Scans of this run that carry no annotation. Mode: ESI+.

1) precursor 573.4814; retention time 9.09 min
177.054: 75, 247.091: 84, 279.199: 74, 303.899: 72, 338.235: 72, 421.197: 77, 424.155: 84, 514.269: 93, 528.782: 82, 530.545: 72, 540.861: 100, 544.054: 77, 553.334: 72, 570.426: 75

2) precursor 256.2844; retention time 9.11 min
87.933: 77, 112.953: 72, 117.071: 100, 117.088: 74, 123.062: 70, 147.091: 74, 151.115: 77, 167.038: 75, 177.070: 79, 186.991: 70, 231.052: 75, 233.047: 90, 238.249: 89, 247.877: 74

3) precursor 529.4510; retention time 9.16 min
226.951: 83, 251.097: 92, 282.894: 75, 334.677: 75, 387.848: 77, 401.178: 78, 419.166: 70, 437.224: 100, 439.403: 80, 465.003: 88, 478.325: 80, 486.230: 77, 496.808: 82, 498.899: 73

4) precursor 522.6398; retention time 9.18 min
156.106: 69, 194.115: 64, 203.099: 94, 282.165: 53, 288.936: 71, 320.868: 57, 321.215: 51, 364.772: 51, 406.861: 74, 422.181: 60, 467.348: 67, 507.417: 57, 519.833: 60, 520.575: 100

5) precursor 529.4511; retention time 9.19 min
175.113: 100, 223.181: 88, 269.248: 93, 277.213: 65, 288.092: 68, 315.199: 65, 375.293: 85, 451.204: 67, 493.261: 67, 499.121: 63, 509.317: 88, 515.239: 63, 527.428: 85, 527.930: 72

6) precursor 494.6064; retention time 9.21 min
109.068: 33, 158.113: 31, 168.091: 31, 185.151: 33, 226.952: 100, 288.925: 60, 331.122: 31, 358.889: 36, 378.330: 43, 449.238: 30, 455.125: 33, 457.946: 30, 492.393: 57, 492.549: 61

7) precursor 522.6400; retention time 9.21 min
217.020: 49, 220.934: 51, 235.205: 60, 250.918: 59, 260.238: 49, 270.313: 82, 281.103: 56, 337.855: 62, 434.777: 54, 489.654: 48, 519.389: 64, 520.310: 51, 520.576: 100, 520.778: 56

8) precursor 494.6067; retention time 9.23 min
220.931: 30, 226.950: 100, 241.144: 35, 242.927: 30, 270.314: 63, 288.922: 45, 311.301: 29, 362.926: 40, 382.302: 32, 385.243: 37, 385.271: 29, 460.275: 35, 492.363: 30, 492.547: 41

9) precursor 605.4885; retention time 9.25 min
174.122: 31, 239.088: 47, 322.287: 25, 365.232: 34, 435.300: 34, 436.312: 29, 437.311: 28, 465.304: 31, 496.343: 25, 517.352: 100, 587.425: 89, 588.438: 77, 589.440: 32, 603.408: 63

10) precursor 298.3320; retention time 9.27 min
141.956: 7, 171.999: 6, 178.128: 5, 182.832: 5, 197.208: 5, 214.123: 6, 250.947: 5, 256.264: 100, 256.311: 5, 257.269: 20, 258.269: 5, 258.972: 6, 259.863: 5, 296.207: 6

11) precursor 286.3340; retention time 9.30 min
124.973: 35, 146.044: 32, 173.110: 32, 183.204: 30, 189.166: 34, 220.934: 35, 243.170: 32, 267.033: 47, 268.958: 35, 278.199: 39, 278.694: 41, 284.298: 100

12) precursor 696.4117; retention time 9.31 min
307.867: 13, 310.281: 12, 424.889: 25, 450.244: 12, 487.248: 19, 499.310: 13, 636.335: 100, 637.338: 81, 638.349: 23, 639.343: 16, 664.331: 80, 665.329: 26, 693.176: 12, 693.474: 17

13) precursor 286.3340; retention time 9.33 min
62.050: 50, 156.133: 68, 171.142: 68, 219.894: 56, 220.935: 100, 237.074: 75, 284.290: 100

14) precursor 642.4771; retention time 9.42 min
158.971: 52, 216.927: 38, 226.943: 38, 283.263: 42, 288.922: 43, 362.929: 70, 375.233: 44, 395.310: 45, 520.279: 47, 580.829: 38, 607.851: 38, 640.447: 100, 640.493: 48, 640.949: 71

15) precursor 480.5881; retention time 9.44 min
149.135: 72, 279.152: 78, 381.293: 68, 391.100: 62, 417.092: 60, 434.209: 63, 434.238: 83, 437.416: 69, 444.381: 62, 449.297: 91, 453.021: 58, 468.202: 72, 478.323: 74, 478.383: 100

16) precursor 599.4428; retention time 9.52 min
109.029: 65, 109.104: 60, 158.961: 69, 180.136: 62, 226.953: 73, 410.757: 59, 430.912: 62, 461.355: 65, 465.218: 65, 493.550: 59, 578.476: 86, 585.493: 62, 587.928: 73, 597.406: 100

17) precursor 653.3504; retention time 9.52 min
466.237: 36, 503.247: 68, 507.273: 41, 535.260: 45, 549.291: 48, 552.270: 100, 553.268: 31, 566.290: 31, 575.260: 51, 579.252: 46, 580.264: 35, 620.404: 62, 620.920: 49, 635.290: 40

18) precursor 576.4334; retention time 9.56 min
139.118: 40, 221.090: 44, 285.232: 41, 402.287: 41, 442.871: 50, 447.165: 43, 474.353: 59, 540.868: 41, 559.389: 50, 565.908: 54, 568.473: 49, 573.402: 91, 574.412: 100, 574.453: 80

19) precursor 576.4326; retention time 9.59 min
147.045: 43, 175.959: 33, 306.897: 66, 335.281: 40, 401.292: 36, 418.808: 36, 442.861: 50, 446.316: 36, 446.913: 35, 534.085: 35, 550.301: 42, 565.388: 34, 573.400: 57, 574.394: 100

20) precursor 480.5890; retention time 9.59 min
136.121: 62, 158.968: 58, 187.094: 70, 270.326: 77, 275.824: 59, 286.312: 70, 311.140: 70, 343.138: 64, 356.303: 57, 381.336: 70, 439.320: 100, 440.304: 58, 455.412: 66, 478.339: 61

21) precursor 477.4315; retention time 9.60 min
95.089: 63, 140.959: 85, 170.162: 51, 189.163: 61, 228.263: 56, 235.207: 46, 242.276: 52, 264.137: 59, 294.203: 70, 346.790: 51, 404.381: 63, 439.318: 72, 443.345: 56, 475.329: 100

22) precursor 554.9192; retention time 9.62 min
122.910: 9, 135.111: 9, 230.137: 10, 253.220: 9, 285.838: 7, 378.318: 7, 379.319: 8, 486.262: 10, 520.094: 8, 534.411: 16, 551.422: 11, 552.416: 8, 552.857: 8, 553.381: 100

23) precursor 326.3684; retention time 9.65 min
98.002: 60, 130.123: 56, 172.169: 38, 251.907: 41, 256.265: 100, 257.135: 40, 257.263: 59, 261.747: 37, 267.284: 42, 286.299: 42, 324.334: 38

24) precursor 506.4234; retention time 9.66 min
181.042: 4, 204.099: 5, 217.191: 7, 241.194: 5, 270.311: 4, 340.120: 4, 371.160: 6, 392.354: 10, 424.279: 5, 424.379: 100, 425.384: 37, 426.387: 7, 435.750: 5, 446.358: 7

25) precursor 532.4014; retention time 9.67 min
144.074: 67, 175.101: 71, 188.095: 72, 252.314: 69, 276.149: 90, 330.263: 74, 336.256: 71, 362.919: 100, 363.935: 71, 395.727: 71, 496.322: 76, 498.204: 65, 521.370: 72, 529.310: 81

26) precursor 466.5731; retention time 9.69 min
194.945: 35, 214.248: 42, 215.263: 33, 242.285: 100, 243.294: 47, 246.973: 37, 282.764: 39, 363.319: 35, 365.713: 55, 380.870: 48, 448.378: 44, 459.882: 36, 463.302: 35, 464.167: 35

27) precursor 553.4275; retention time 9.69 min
209.153: 71, 230.137: 64, 276.158: 75, 405.358: 55, 420.892: 66, 477.530: 61, 523.334: 67, 542.918: 72, 543.809: 57, 550.428: 88, 550.625: 100, 551.420: 78, 551.628: 91, 551.886: 62

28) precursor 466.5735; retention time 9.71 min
99.116: 63, 168.073: 63, 186.980: 56, 211.067: 59, 211.099: 64, 214.254: 100, 242.285: 85, 243.290: 70, 277.170: 58, 330.918: 56, 331.245: 58, 379.379: 55, 429.927: 66, 464.295: 79

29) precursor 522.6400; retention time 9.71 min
167.112: 67, 262.974: 76, 270.280: 76, 270.323: 85, 271.309: 67, 283.169: 77, 294.893: 64, 298.309: 67, 306.896: 70, 424.377: 68, 447.527: 71, 506.353: 70, 519.325: 70, 520.584: 100

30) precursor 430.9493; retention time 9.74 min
149.023: 8, 158.961: 14, 220.927: 8, 226.951: 39, 252.879: 8, 311.325: 9, 313.301: 7, 337.207: 8, 364.104: 8, 388.836: 7, 412.350: 7, 413.203: 8, 427.349: 7, 429.329: 100

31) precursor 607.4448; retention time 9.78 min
274.215: 55, 323.212: 40, 336.917: 69, 371.178: 57, 388.915: 47, 401.928: 69, 435.412: 41, 472.910: 100, 477.313: 78, 547.271: 74, 565.419: 44, 571.472: 56, 576.382: 40, 576.436: 45

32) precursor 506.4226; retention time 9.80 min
98.098: 10, 144.099: 9, 147.075: 8, 288.924: 9, 294.798: 11, 424.379: 100, 425.383: 55, 426.397: 8, 427.382: 8, 439.145: 12, 440.159: 9, 466.787: 8, 475.810: 9, 499.852: 11

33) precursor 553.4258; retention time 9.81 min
226.950: 65, 228.234: 46, 231.192: 43, 280.911: 46, 284.135: 50, 284.296: 47, 324.717: 43, 353.803: 55, 378.672: 43, 543.387: 63, 543.874: 47, 550.628: 57, 550.904: 62, 551.625: 100

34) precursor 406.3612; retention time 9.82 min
200.945: 83, 224.912: 68, 229.977: 60, 267.069: 78, 268.789: 70, 269.713: 68, 323.224: 68, 404.222: 62, 404.310: 100, 404.355: 80

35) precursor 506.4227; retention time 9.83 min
158.963: 11, 163.107: 12, 182.117: 13, 254.281: 17, 306.895: 11, 309.689: 12, 326.052: 13, 392.358: 12, 406.341: 12, 424.382: 100, 425.385: 50, 442.161: 12, 504.337: 13, 504.435: 11

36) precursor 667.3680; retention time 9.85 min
226.948: 100, 362.922: 54, 451.212: 46, 465.221: 60, 503.240: 48, 504.237: 41, 521.283: 47, 549.284: 46, 550.290: 55, 566.287: 73, 567.293: 61, 575.263: 61, 578.274: 39, 663.469: 38

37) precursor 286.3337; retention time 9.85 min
87.952: 50, 113.124: 67, 156.096: 60, 164.147: 50, 187.086: 94, 212.881: 58, 233.871: 56, 241.293: 63, 268.306: 72, 270.219: 54, 271.181: 38, 284.292: 100, 284.341: 47

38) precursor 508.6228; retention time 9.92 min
156.103: 16, 193.155: 15, 226.951: 19, 256.302: 14, 281.258: 19, 284.309: 14, 371.163: 18, 424.376: 86, 425.378: 21, 426.390: 18, 444.893: 14, 492.543: 14, 506.386: 100, 506.561: 19

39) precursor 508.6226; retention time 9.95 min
161.130: 13, 226.950: 24, 236.217: 12, 243.126: 13, 306.892: 20, 371.164: 15, 386.353: 12, 424.377: 100, 425.378: 31, 430.275: 13, 467.349: 18, 505.418: 24, 506.380: 89, 506.813: 13

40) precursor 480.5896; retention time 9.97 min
52.907: 46, 182.881: 47, 226.956: 55, 234.901: 47, 242.281: 44, 254.279: 81, 288.900: 46, 394.445: 48, 404.798: 64, 452.382: 75, 464.493: 45, 474.786: 51, 475.146: 45, 477.389: 100

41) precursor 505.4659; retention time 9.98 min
169.130: 17, 184.887: 15, 252.871: 15, 270.318: 17, 301.171: 15, 302.213: 14, 371.166: 35, 392.351: 15, 424.378: 100, 425.378: 15, 471.817: 14, 492.477: 17, 502.342: 20, 503.292: 15

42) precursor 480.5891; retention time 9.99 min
149.133: 77, 209.070: 91, 218.125: 76, 223.033: 74, 226.964: 74, 228.225: 74, 387.352: 76, 397.676: 92, 421.423: 83, 440.364: 80, 450.771: 85, 463.269: 79, 477.385: 99, 478.400: 100

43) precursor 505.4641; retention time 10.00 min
229.061: 16, 256.300: 16, 263.043: 16, 287.017: 16, 306.894: 16, 371.169: 17, 387.411: 15, 424.378: 100, 425.380: 24, 458.838: 16, 469.185: 19, 488.582: 17, 503.328: 16, 503.824: 17

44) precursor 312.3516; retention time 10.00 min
104.991: 65, 106.914: 62, 111.113: 90, 194.907: 58, 200.190: 67, 225.886: 77, 228.240: 100, 235.130: 68, 257.113: 73, 287.209: 65, 288.853: 87, 310.127: 68

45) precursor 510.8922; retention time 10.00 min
226.951: 7, 242.918: 7, 252.880: 6, 324.918: 6, 326.185: 7, 329.240: 6, 340.884: 7, 426.384: 8, 437.775: 7, 494.927: 6, 499.270: 7, 508.387: 10, 508.580: 100, 509.330: 6

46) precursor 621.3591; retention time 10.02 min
226.955: 23, 431.191: 17, 444.049: 17, 459.215: 29, 460.221: 28, 461.237: 18, 474.249: 20, 487.232: 28, 533.254: 22, 534.255: 24, 535.271: 19, 561.285: 100, 562.282: 67, 619.447: 21

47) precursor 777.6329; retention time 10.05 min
289.110: 84, 303.150: 64, 316.190: 74, 393.292: 71, 409.307: 77, 495.296: 79, 529.562: 71, 538.833: 73, 628.406: 66, 634.870: 79, 643.275: 100, 644.302: 70, 774.892: 81, 775.879: 97

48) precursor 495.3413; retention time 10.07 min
158.988: 41, 197.099: 41, 226.950: 54, 242.280: 65, 243.295: 42, 270.308: 48, 311.993: 43, 327.001: 37, 360.325: 100, 361.333: 63, 362.918: 45, 449.745: 41, 492.548: 51, 493.431: 62

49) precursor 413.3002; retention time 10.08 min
109.101: 58, 117.065: 36, 127.108: 43, 128.115: 72, 247.129: 37, 254.182: 36, 269.252: 36, 301.134: 58, 338.343: 57, 339.355: 36, 357.309: 43, 410.468: 100, 411.306: 68, 411.469: 99

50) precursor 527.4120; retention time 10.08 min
184.888: 25, 257.144: 20, 258.160: 19, 279.192: 21, 305.170: 22, 315.190: 77, 316.199: 24, 360.323: 39, 366.798: 27, 465.374: 20, 487.374: 25, 524.600: 100, 525.573: 24, 525.618: 22

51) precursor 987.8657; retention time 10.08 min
505.387: 100, 506.389: 37, 507.393: 8, 509.417: 22

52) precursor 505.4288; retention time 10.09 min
113.107: 26, 167.877: 21, 184.888: 22, 196.097: 22, 250.783: 21, 275.206: 29, 321.857: 22, 360.317: 29, 371.163: 22, 424.375: 100, 437.182: 26, 438.306: 26, 484.511: 24, 502.341: 28

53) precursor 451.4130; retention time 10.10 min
135.120: 57, 182.915: 55, 228.230: 65, 295.173: 52, 301.147: 59, 321.315: 49, 323.237: 76, 338.343: 89, 389.244: 51, 399.279: 51, 410.920: 60, 413.267: 100, 414.239: 52, 449.399: 90

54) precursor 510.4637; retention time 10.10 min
226.948: 5, 256.266: 10, 306.897: 5, 331.680: 6, 360.324: 6, 361.402: 5, 433.470: 5, 479.352: 5, 493.551: 7, 507.387: 8, 507.428: 6, 508.396: 8, 508.434: 9, 508.577: 100

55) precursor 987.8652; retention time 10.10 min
186.153: 12, 226.948: 17, 227.953: 10, 362.922: 13, 375.891: 8, 430.912: 8, 505.385: 100, 506.383: 24, 506.469: 8, 509.414: 35, 510.418: 9, 636.509: 8, 652.400: 8, 709.380: 11

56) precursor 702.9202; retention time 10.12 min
158.963: 11, 226.952: 41, 288.913: 8, 360.322: 92, 361.326: 100, 362.330: 60, 367.137: 8, 368.400: 8, 430.915: 10, 498.900: 10, 499.913: 7, 566.880: 20, 634.867: 9, 698.801: 11

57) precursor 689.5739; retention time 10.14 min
158.966: 68, 168.074: 53, 174.149: 38, 181.080: 41, 192.029: 41, 239.091: 38, 261.177: 57, 268.234: 38, 288.934: 45, 332.878: 38, 352.901: 51, 429.327: 40, 443.279: 41, 686.440: 100

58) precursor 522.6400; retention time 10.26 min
184.889: 69, 235.212: 38, 270.310: 86, 271.316: 44, 298.348: 40, 301.169: 39, 320.872: 38, 357.152: 44, 452.301: 47, 475.315: 40, 484.775: 44, 495.532: 41, 506.578: 39, 520.575: 100

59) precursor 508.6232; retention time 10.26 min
226.954: 64, 254.144: 40, 256.301: 37, 306.894: 45, 309.125: 41, 362.360: 36, 372.175: 40, 440.363: 40, 452.382: 36, 462.168: 49, 471.838: 40, 500.354: 36, 505.385: 100, 506.391: 65

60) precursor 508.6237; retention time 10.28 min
217.035: 41, 219.071: 46, 226.957: 41, 239.257: 52, 243.938: 47, 254.264: 49, 271.063: 44, 302.181: 50, 360.322: 69, 371.161: 100, 439.173: 44, 505.384: 89, 506.394: 44, 506.565: 55

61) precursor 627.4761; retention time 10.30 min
226.950: 100, 265.276: 47, 277.151: 43, 288.927: 41, 311.297: 41, 352.825: 48, 352.893: 54, 424.899: 43, 466.537: 43, 487.411: 56, 510.423: 49, 624.557: 47, 624.638: 64, 625.367: 64

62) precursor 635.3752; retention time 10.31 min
158.964: 64, 226.951: 51, 362.925: 100, 430.913: 47, 460.218: 21, 461.232: 19, 498.906: 20, 536.278: 20, 561.287: 59, 562.292: 33, 563.300: 34, 564.300: 23, 608.280: 17, 633.428: 25

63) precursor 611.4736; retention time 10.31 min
247.138: 72, 277.181: 100, 302.140: 59, 304.232: 59, 306.894: 69, 311.294: 62, 336.945: 58, 384.841: 65, 424.495: 61, 487.376: 58, 526.314: 81, 590.429: 57, 595.439: 57, 609.942: 65

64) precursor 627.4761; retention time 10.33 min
134.033: 40, 147.045: 38, 151.075: 37, 226.953: 100, 273.174: 38, 301.203: 41, 312.295: 48, 324.903: 41, 340.361: 52, 392.320: 42, 558.771: 40, 558.945: 45, 598.395: 44, 625.417: 91

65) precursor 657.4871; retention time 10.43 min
158.959: 59, 184.891: 94, 226.952: 92, 231.885: 78, 252.884: 57, 276.142: 57, 293.164: 67, 319.230: 59, 388.864: 61, 400.701: 61, 456.845: 100, 575.127: 63, 654.406: 70, 655.489: 69

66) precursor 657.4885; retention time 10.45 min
208.064: 43, 226.952: 62, 252.877: 100, 292.193: 35, 316.207: 34, 320.863: 74, 323.227: 35, 369.222: 38, 430.923: 38, 456.832: 59, 524.827: 35, 592.806: 47, 653.671: 50, 655.334: 56

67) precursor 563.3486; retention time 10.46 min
158.965: 30, 226.950: 100, 249.757: 19, 362.926: 82, 430.914: 44, 433.243: 23, 435.254: 23, 436.264: 27, 447.214: 22, 461.238: 40, 462.236: 20, 535.266: 50, 535.306: 48, 536.301: 41

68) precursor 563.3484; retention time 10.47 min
158.962: 24, 226.950: 100, 294.942: 26, 362.925: 61, 430.915: 80, 433.200: 22, 435.254: 33, 447.220: 44, 461.231: 24, 517.263: 36, 534.260: 21, 535.268: 36, 535.305: 62, 536.277: 26

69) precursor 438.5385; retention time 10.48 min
184.888: 44, 186.893: 44, 214.250: 46, 216.099: 43, 216.918: 46, 243.287: 46, 286.305: 47, 301.181: 58, 371.163: 100, 372.176: 44, 381.197: 47, 393.990: 52, 436.485: 54, 436.730: 49

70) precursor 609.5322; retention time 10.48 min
118.085: 53, 161.072: 56, 200.950: 60, 280.211: 61, 283.265: 58, 336.929: 56, 378.989: 61, 472.901: 100, 485.354: 61, 564.450: 60, 592.492: 66, 592.657: 54, 603.840: 84, 607.876: 69

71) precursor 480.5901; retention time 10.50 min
119.084: 75, 158.960: 80, 191.232: 65, 228.266: 65, 240.268: 75, 242.287: 75, 356.863: 70, 371.166: 60, 400.298: 78, 411.111: 100, 432.267: 72, 441.292: 68, 472.422: 70, 477.795: 63

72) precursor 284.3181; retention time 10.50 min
95.096: 84, 106.949: 63, 119.911: 64, 142.081: 56, 173.149: 79, 178.200: 63, 212.873: 63, 213.163: 100, 239.152: 69, 244.885: 79, 265.254: 69, 266.285: 86, 274.791: 71, 282.284: 71

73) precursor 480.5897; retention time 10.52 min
111.121: 96, 226.074: 100, 258.290: 78, 266.207: 76, 270.104: 73, 270.310: 80, 272.336: 87, 343.139: 76, 397.036: 78, 399.148: 75, 432.767: 73, 441.326: 87, 463.434: 80, 478.573: 80

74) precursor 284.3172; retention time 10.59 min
119.049: 51, 140.155: 53, 147.997: 46, 151.127: 56, 190.138: 46, 236.963: 70, 243.886: 100, 247.244: 38, 252.231: 53, 265.253: 54, 266.269: 57, 282.282: 77

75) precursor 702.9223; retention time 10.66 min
90.979: 12, 158.964: 21, 220.939: 8, 226.951: 100, 235.127: 8, 362.922: 24, 418.877: 7, 430.910: 63, 431.909: 17, 480.578: 8, 498.892: 26, 566.893: 8, 575.383: 9, 699.490: 12

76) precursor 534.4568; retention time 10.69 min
158.960: 12, 184.890: 12, 226.950: 33, 400.816: 11, 430.291: 9, 452.216: 9, 452.406: 100, 453.412: 26, 454.405: 10, 492.561: 9, 531.399: 11, 532.013: 9, 532.355: 22, 532.859: 18

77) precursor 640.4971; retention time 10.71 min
173.152: 42, 226.951: 87, 233.181: 45, 242.930: 69, 256.245: 42, 265.167: 40, 283.265: 54, 294.945: 44, 305.164: 78, 507.142: 54, 597.701: 46, 620.669: 50, 637.962: 100, 638.990: 43

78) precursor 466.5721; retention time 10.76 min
184.885: 59, 214.251: 51, 226.952: 90, 270.310: 53, 283.249: 43, 306.841: 40, 307.898: 46, 333.673: 39, 335.216: 43, 362.936: 52, 371.166: 39, 463.287: 40, 464.417: 52, 464.521: 100

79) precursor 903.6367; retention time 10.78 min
226.952: 70, 362.927: 29, 430.906: 26, 515.239: 63, 516.246: 26, 517.259: 22, 566.885: 21, 575.262: 57, 576.273: 39, 634.868: 20, 661.299: 100, 662.300: 48, 770.850: 37, 901.624: 21

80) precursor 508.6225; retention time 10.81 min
176.115: 68, 226.950: 100, 241.200: 70, 256.258: 55, 257.300: 68, 271.312: 56, 286.901: 56, 293.173: 69, 302.700: 64, 335.814: 69, 439.152: 89, 505.365: 68, 506.609: 78, 506.757: 59

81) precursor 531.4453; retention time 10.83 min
158.963: 39, 186.148: 18, 226.952: 100, 294.936: 20, 362.925: 22, 404.317: 15, 430.918: 17, 451.788: 15, 452.410: 23, 453.409: 23, 523.599: 15, 529.320: 31, 529.370: 15, 529.515: 16

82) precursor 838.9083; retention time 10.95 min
158.962: 17, 226.950: 100, 309.236: 9, 362.920: 22, 400.027: 11, 405.958: 10, 430.913: 32, 498.894: 9, 566.885: 30, 567.881: 12, 634.873: 11, 700.953: 9, 702.853: 26, 782.790: 9

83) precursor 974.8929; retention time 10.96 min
158.962: 16, 160.963: 11, 226.949: 100, 362.926: 26, 430.913: 13, 494.566: 26, 498.901: 21, 566.886: 28, 634.866: 13, 635.877: 15, 702.861: 17, 770.833: 11, 838.844: 19, 971.671: 14

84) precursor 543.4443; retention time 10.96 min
107.965: 73, 226.951: 73, 254.146: 87, 336.951: 73, 368.812: 76, 404.914: 92, 417.847: 94, 504.510: 79, 510.350: 87, 510.462: 100, 524.393: 77, 524.553: 76, 541.619: 77, 541.818: 89

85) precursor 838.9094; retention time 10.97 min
133.821: 9, 158.967: 16, 226.948: 100, 275.157: 9, 362.927: 16, 430.913: 36, 494.564: 13, 498.899: 18, 566.888: 47, 567.900: 20, 634.885: 27, 702.869: 32, 703.880: 12, 770.853: 26

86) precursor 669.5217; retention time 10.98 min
158.962: 51, 226.951: 100, 250.194: 26, 294.940: 29, 311.289: 38, 329.246: 28, 362.927: 53, 363.930: 38, 430.915: 49, 463.768: 27, 537.444: 33, 566.895: 35, 568.398: 26, 600.440: 29

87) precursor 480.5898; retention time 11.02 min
135.043: 61, 158.960: 78, 254.274: 75, 256.267: 64, 264.098: 63, 284.328: 69, 324.203: 80, 335.343: 100, 350.318: 63, 361.103: 77, 367.056: 73, 416.108: 70, 439.290: 69, 462.295: 66

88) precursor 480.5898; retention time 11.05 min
226.250: 46, 226.954: 44, 228.265: 43, 235.810: 52, 252.873: 46, 258.274: 54, 270.322: 100, 284.285: 46, 371.158: 54, 386.865: 47, 441.302: 54, 442.293: 46, 462.509: 43, 478.529: 44

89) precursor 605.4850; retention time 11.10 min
158.960: 8, 200.953: 6, 282.319: 6, 305.188: 6, 333.186: 6, 362.916: 10, 378.408: 6, 485.410: 7, 496.228: 7, 520.564: 6, 537.446: 100, 538.452: 31, 603.411: 14, 603.469: 12

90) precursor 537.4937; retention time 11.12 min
226.949: 76, 263.856: 62, 336.925: 62, 404.914: 86, 404.942: 58, 423.869: 57, 429.793: 63, 430.490: 57, 466.821: 65, 504.310: 100, 534.343: 62, 534.599: 92, 535.019: 71, 535.593: 75

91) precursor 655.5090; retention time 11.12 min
200.945: 64, 214.149: 65, 221.079: 67, 226.956: 71, 289.228: 64, 294.952: 71, 347.268: 67, 362.940: 91, 408.397: 64, 449.344: 81, 524.836: 77, 589.484: 100, 650.671: 70, 652.321: 71

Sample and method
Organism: Cyanobacteria
Acquired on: maXis
Preparation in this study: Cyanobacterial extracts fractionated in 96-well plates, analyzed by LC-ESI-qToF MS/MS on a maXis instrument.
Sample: method: LC-ESI-qToF MS/MS, maXis
Dataset: Cyanobacteria
MassIVE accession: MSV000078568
